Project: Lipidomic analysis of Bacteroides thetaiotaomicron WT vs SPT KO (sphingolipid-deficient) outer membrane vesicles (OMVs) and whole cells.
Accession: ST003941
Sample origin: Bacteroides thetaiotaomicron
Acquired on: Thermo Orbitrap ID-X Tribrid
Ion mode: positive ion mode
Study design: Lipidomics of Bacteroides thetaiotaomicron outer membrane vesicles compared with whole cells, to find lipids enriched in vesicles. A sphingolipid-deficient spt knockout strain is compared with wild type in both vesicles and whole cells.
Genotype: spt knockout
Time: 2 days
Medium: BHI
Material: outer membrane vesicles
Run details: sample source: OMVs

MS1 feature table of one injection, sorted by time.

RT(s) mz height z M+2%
228 387.047 1.0e5 - -
228 612.374 9.6e4 - -
228 694.365 9.5e4 - -
228 357.225 8.0e4 - -
228 270.279 6.6e4 - -
228 378.322 6.2e4 - -
228 335.243 5.5e4 - -
228 388.342 2.4e5 1 -
228 700.427 1.9e5 - -
228 628.184 1.8e5 - -
228 606.385 1.8e5 - -
228 788.479 1.6e5 - -
228 744.453 1.6e5 - -
228 278.209 1.1e5 - -
228 656.400 1.1e5 - -
228 924.444 9.1e4 - -
228 290.269 7.2e4 - -
228 633.139 7.1e4 - -
228 440.202 7.1e4 - -
228 432.896 6.3e4 - -
228 497.272 5.7e4 - -
228 620.364 5.7e4 - -
228 684.489 5.3e4 - -
228 518.854 5.1e4 - -
228 418.909 5.0e4 - -
229 598.453 2.6e5 1 -
229 469.296 1.4e5 - -
229 650.411 1.2e5 1 -
229 738.464 7.6e4 - -
229 482.333 5.7e4 - -
229 396.927 5.4e4 - -
229 511.251 3.4e5 1 -
229 642.479 1.8e5 1 -
229 506.296 1.6e5 1 -
229 542.390 1.4e5 1 -
229 630.442 1.2e5 1 -
229 367.246 1.1e5 - -
229 686.505 1.0e5 - -
229 577.765 9.3e4 2 -
229 694.438 8.7e4 1 -
229 588.757 6.4e4 - -
229 1154.523 5.8e4 - -
229 782.490 5.4e4 - -
230 322.235 1.2e5 - -
230 608.292 9.8e4 1 -
230 344.316 8.1e4 - -
230 613.247 6.8e4 - -
230 301.285 2.1e5 - -
230 240.232 1.3e5 - -
230 387.108 9.8e4 - -
230 550.268 7.4e4 2 -
230 401.123 7.1e4 - -
230 268.227 5.9e4 - -
230 283.189 5.7e4 - -
230 270.316 1.5e5 - -
230 343.209 1.2e5 - -
230 306.204 5.8e4 - -
231 349.060 2.2e5 - -
231 524.322 1.8e5 - -
231 289.288 1.5e5 - -
231 352.925 1.2e5 - -
231 338.266 1.1e5 - -
231 568.405 1.1e5 - -
231 524.379 8.0e4 - -
231 234.950 7.8e4 - -
231 780.402 6.9e4 - -
231 480.296 6.4e4 - -
231 612.432 6.2e4 - -
231 568.348 2.7e5 1 -
231 341.232 2.2e5 - -
231 277.216 1.2e5 - -
231 658.468 1.2e5 - -
231 420.912 1.1e5 - -
231 415.230 8.0e4 - -
231 488.899 7.9e4 - -
231 480.353 7.4e4 - -
231 631.774 6.2e4 - -
231 357.238 5.7e4 - -
232 920.557 2.1e5 1 -
232 404.264 1.9e5 - -
232 447.283 1.6e5 2 -
232 325.212 1.6e5 - -
232 270.279 1.5e5 - -
232 620.783 1.0e5 - -
232 229.180 9.5e4 - -
232 455.165 8.4e4 - -
232 708.380 6.7e4 - -
232 296.230 6.7e4 - -
232 380.301 6.6e4 - -
232 938.459 5.8e4 - -
232 469.241 5.1e4 - -
232 256.264 3.3e5 1 -
232 513.322 3.3e5 2 -
232 535.335 3.1e5 2 -
232 469.296 2.9e5 2 -
232 331.131 2.7e5 - -
232 557.348 2.2e5 2 -
232 425.149 2.0e5 - -
232 350.305 1.9e5 1 -
232 579.361 1.7e5 2 -
232 601.375 1.6e5 2 -
232 429.227 1.3e5 1 -
232 623.388 1.3e5 2 -
232 964.584 1.3e5 1 -
232 425.270 1.2e5 - -
232 332.280 1.1e5 - -
232 1008.610 9.3e4 1 -
232 437.176 8.7e4 - -
232 404.220 7.5e4 - -
232 1052.637 7.1e4 - -
232 454.851 6.8e4 - -
232 645.401 5.0e4 - -
232 324.236 2.4e5 1 -
232 593.286 1.5e5 2 -
232 415.189 1.0e5 - -
232 258.279 8.3e4 - -
232 534.364 7.2e4 - -
232 526.359 6.6e4 - -
232 499.164 5.8e4 - -
232 265.180 5.0e4 - -
233 447.915 3.2e5 - -
233 880.755 3.2e5 1 -
233 449.912 2.6e5 - -
233 508.384 1.9e5 1 -
233 438.876 1.7e5 - -
233 445.918 1.5e5 - -
233 437.883 1.4e5 - -
233 342.300 1.3e5 - -
233 451.909 1.2e5 - -
233 361.154 9.2e4 - -
233 622.416 8.5e4 - -
233 878.758 8.2e4 - -
233 578.390 8.0e4 - -
233 466.847 7.4e4 - -
233 869.072 7.2e4 - -
233 528.856 6.9e4 - -
233 460.859 6.9e4 - -
233 867.075 6.3e4 - -
233 660.490 5.4e4 - -
233 516.838 4.9e4 - -
233 210.950 4.9e4 - -
233 468.844 1.5e5 - -
233 270.206 1.4e5 - -
233 470.841 1.3e5 - -
233 374.363 1.1e5 - -
233 890.740 9.7e4 - -
233 432.868 8.5e4 - -
233 208.953 8.5e4 - -
233 395.363 6.2e4 - -
233 472.839 5.6e4 - -
233 866.438 5.4e4 - -
233 376.306 3.4e5 1 -
233 241.216 1.1e5 - -
233 234.162 5.9e4 - -
234 539.246 1.5e5 1 -
234 534.291 1.3e5 - -
234 279.157 6.6e4 - -
234 365.290 3.2e5 1 -
234 338.267 1.0e5 1 -
234 300.326 7.6e4 - -
234 239.164 5.9e4 - -
235 378.322 2.7e5 1 -
235 268.263 2.7e5 1 -
235 296.222 1.7e5 1 -
235 257.175 1.7e5 - -
235 636.305 1.6e5 2 -
235 732.511 9.2e4 1 -
235 688.485 9.1e4 1 -
235 238.217 6.3e4 - -
235 287.201 5.9e4 - -
235 794.417 5.5e4 - -
235 301.178 5.4e4 - -
235 285.206 4.9e4 - -
235 600.432 9.1e4 1 -
235 391.165 2.3e5 1 -
235 313.120 9.7e4 - -
235 265.215 6.6e4 - -
235 465.165 5.9e4 - -
235 324.251 5.6e4 - -
235 452.322 5.0e4 - -
236 443.183 1.0e5 - -
236 336.251 8.9e4 - -
236 289.177 6.6e4 - -
236 399.272 6.2e4 - -
236 496.348 5.7e4 - -
236 600.294 5.2e4 2 -
236 271.227 1.2e5 - -
236 423.258 9.6e4 - -
236 227.248 7.1e4 - -
236 497.236 6.5e4 1 -
236 308.220 5.5e4 - -
237 291.195 2.4e5 1 -
237 594.161 8.3e4 - -
237 251.248 6.5e4 - -
237 369.261 5.5e4 - -
237 679.323 1.2e5 2 -
237 492.280 1.2e5 - -
237 395.241 9.3e4 1 -
237 431.335 6.0e4 - -
237 497.374 5.6e4 - -
